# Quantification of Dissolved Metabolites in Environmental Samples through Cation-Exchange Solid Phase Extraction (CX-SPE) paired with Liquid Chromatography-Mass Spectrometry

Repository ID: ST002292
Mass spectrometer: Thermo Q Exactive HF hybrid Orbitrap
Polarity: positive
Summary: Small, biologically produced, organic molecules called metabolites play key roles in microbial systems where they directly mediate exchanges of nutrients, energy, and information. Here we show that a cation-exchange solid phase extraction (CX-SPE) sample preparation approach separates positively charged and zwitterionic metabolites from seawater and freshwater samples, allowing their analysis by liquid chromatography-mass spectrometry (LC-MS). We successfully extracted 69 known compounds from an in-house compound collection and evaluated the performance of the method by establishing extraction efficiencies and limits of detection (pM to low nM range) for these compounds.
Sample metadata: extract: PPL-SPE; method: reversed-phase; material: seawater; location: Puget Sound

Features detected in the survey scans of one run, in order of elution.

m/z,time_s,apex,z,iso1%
195.063,106,3.2e5,-,-
193.144,106,2.7e5,-,-
137.060,106,2.2e5,-,-
223.133,106,1.6e5,-,-
339.108,106,8.3e4,-,-
173.081,106,4.8e5,-,-
149.096,106,6.4e4,-,-
188.092,107,1.4e5,-,-
141.102,107,8.6e4,-,-
183.102,107,4.3e5,-,-
292.176,107,1.7e5,-,-
285.097,107,6.8e4,-,-
428.156,107,6.7e4,-,-
234.134,107,6.5e4,-,-
109.065,107,3.5e5,-,-
279.087,107,1.3e5,-,-
187.097,107,1.2e5,-,-
282.170,107,6.9e4,-,-
371.098,107,6.1e4,-,-
123.081,108,4.2e5,-,-
159.102,108,1.6e5,-,-
170.081,108,1.2e5,-,-
110.522,108,1.1e5,-,-
309.145,108,1.1e5,-,-
150.128,108,8.6e4,-,-
176.128,108,8.4e4,-,-
277.119,108,7.3e4,-,-
211.097,108,7.2e4,-,-
209.079,108,2.3e5,-,-
222.149,108,2.2e5,-,-
171.102,108,9.4e4,-,-
369.119,108,8.8e4,-,-
324.145,108,6.8e4,-,-
154.050,109,2.1e5,-,-
144.081,109,1.9e5,-,-
257.101,109,7.3e4,-,-
252.145,109,7.7e4,-,-
97.515,109,7.1e4,-,-
151.073,110,2.0e5,-,-
316.176,110,8.7e4,-,-
374.239,110,6.1e4,-,-
223.097,110,9.4e4,-,-
255.087,110,6.1e4,-,-
255.011,111,2.5e5,-,-
179.068,111,1.9e5,-,-
171.101,111,1.3e5,-,-
133.065,111,7.0e4,-,-
311.113,111,1.0e5,-,-
170.118,111,7.5e4,-,-
133.076,111,7.4e4,-,-
334.150,111,6.9e4,-,-
322.223,111,6.8e4,-,-
168.565,111,1.1e5,-,-
185.559,111,8.0e4,-,-
202.065,112,8.2e4,-,-
228.106,112,7.0e4,-,-
411.129,112,6.9e4,-,-
171.065,112,1.9e5,-,-
149.035,112,8.6e4,-,-
199.097,112,1.6e5,-,-
110.522,112,1.1e5,-,-
177.091,112,6.2e4,-,-
126.055,113,1.8e5,-,-
165.091,113,1.4e5,-,-
228.232,113,6.1e4,-,-
184.540,113,1.1e5,-,-
248.150,113,2.0e5,-,-
181.097,113,1.2e5,-,-
203.092,113,1.1e5,-,-
171.101,113,1.0e5,-,-
140.071,113,9.4e4,-,-
220.118,114,1.0e5,-,-
224.078,114,7.8e4,-,-
211.096,114,6.4e4,-,-
340.140,114,6.1e4,-,-
145.086,114,1.5e5,-,-
225.074,114,6.7e4,-,-
167.068,114,4.7e5,-,-
113.097,114,1.6e5,-,-
133.047,114,1.2e5,-,-
224.060,114,1.1e5,-,-
284.113,114,8.8e4,-,-
267.171,114,8.6e4,-,-
190.144,114,6.4e4,-,-
179.068,115,3.1e5,-,-
213.925,115,7.7e4,-,-
193.072,115,7.3e4,-,-
330.059,115,6.2e4,-,-
323.113,115,6.1e4,-,-
254.160,115,4.4e5,-,-
353.135,115,1.3e5,-,-
129.055,115,8.3e4,-,-
239.090,115,7.4e4,-,-
211.108,115,6.6e4,-,-
237.134,116,4.4e5,-,-
282.191,116,3.8e5,1,15
93.070,116,1.9e5,-,-
320.171,116,8.8e4,-,-
398.145,116,6.7e4,-,-
314.160,116,6.2e4,-,-
99.081,117,3.5e5,-,-
275.147,117,2.1e5,-,-
110.522,117,1.1e5,-,-
270.191,117,2.9e5,-,-
298.223,117,2.1e5,-,-
253.165,117,2.0e5,-,-
139.982,117,8.5e4,-,-
381.119,117,7.0e4,-,-
196.097,118,6.9e4,-,-
283.118,118,6.8e4,-,-
257.102,118,6.7e4,-,-
351.108,118,6.1e4,-,-
316.223,118,8.8e4,-,-
147.044,119,1.1e5,-,-
110.522,119,9.4e4,-,-
388.161,119,8.9e4,-,-
312.202,119,6.3e4,-,-
232.118,120,1.1e5,-,-
284.171,120,9.7e4,-,-
174.954,120,8.1e4,-,-
368.134,120,6.0e4,-,-
173.081,120,4.6e5,-,-
144.081,120,1.5e5,-,-
222.545,120,7.5e4,-,-
252.055,120,6.1e4,-,-
195.063,120,3.7e5,-,-
137.060,120,3.6e5,-,-
181.086,120,1.1e5,-,-
400.161,120,8.3e4,-,-
263.139,120,8.2e4,-,-
353.124,120,7.9e4,-,-
223.097,120,8.6e4,-,-
211.097,120,7.4e4,-,-
151.076,121,2.8e5,-,-
179.070,121,6.2e4,-,-
260.150,121,2.4e5,-,-
158.118,121,1.0e5,-,-
202.108,122,1.6e5,-,-
170.106,122,2.2e5,-,-
152.095,122,1.7e5,-,-
230.139,122,1.3e5,-,-
166.086,122,7.3e4,-,-
167.034,122,6.7e4,-,-
123.097,122,6.1e4,-,-
288.192,122,6.1e4,-,-
191.084,122,4.1e5,1,17
154.060,122,1.9e5,-,-
227.092,122,1.2e5,-,-
139.092,122,1.0e5,-,-
145.055,122,9.5e4,-,-
142.552,122,8.9e4,-,-
195.102,122,7.4e4,-,-
294.081,122,6.6e4,-,-
190.078,123,1.1e5,-,-
165.568,123,1.0e5,-,-
229.107,123,6.4e4,-,-
101.060,123,1.7e5,-,-
127.039,123,1.3e5,-,-
102.533,123,6.1e4,-,-
110.522,123,9.6e4,-,-
211.097,123,7.5e4,-,-
276.181,123,7.4e4,-,-
248.186,123,7.2e4,-,-
232.155,124,3.0e5,1,14
209.079,124,2.9e5,-,-
221.128,124,7.3e4,-,-
220.155,124,7.1e4,-,-
155.994,124,6.5e4,-,-
302.208,125,6.5e4,-,-
152.071,125,3.2e5,-,-
197.117,125,9.8e4,-,-
223.133,125,8.6e4,-,-
232.120,125,7.3e4,-,-
239.089,126,1.6e5,-,-
141.044,126,1.3e5,-,-
260.186,126,7.6e4,-,-
185.559,126,7.1e4,-,-
346.186,126,6.5e4,-,-
234.134,126,3.1e5,-,-
143.070,126,2.3e5,-,-
183.063,126,9.9e4,-,-
213.076,126,8.0e4,-,-
201.112,126,7.9e4,-,-
129.536,126,7.4e4,-,-
100.510,126,6.6e4,-,-
161.081,126,6.5e4,-,-
185.081,126,1.8e5,-,-
240.055,126,1.7e5,-,-
334.186,126,1.1e5,-,-
256.027,126,7.0e4,-,-
91.055,127,2.4e5,-,-
316.223,127,6.2e4,-,-
167.070,127,1.5e5,-,-
225.074,127,1.0e5,-,-
383.134,127,8.0e4,-,-
183.078,127,6.2e4,-,-
249.124,127,1.1e5,-,-
365.158,127,1.0e5,-,-
203.092,127,6.9e4,-,-
204.123,127,6.7e4,-,-
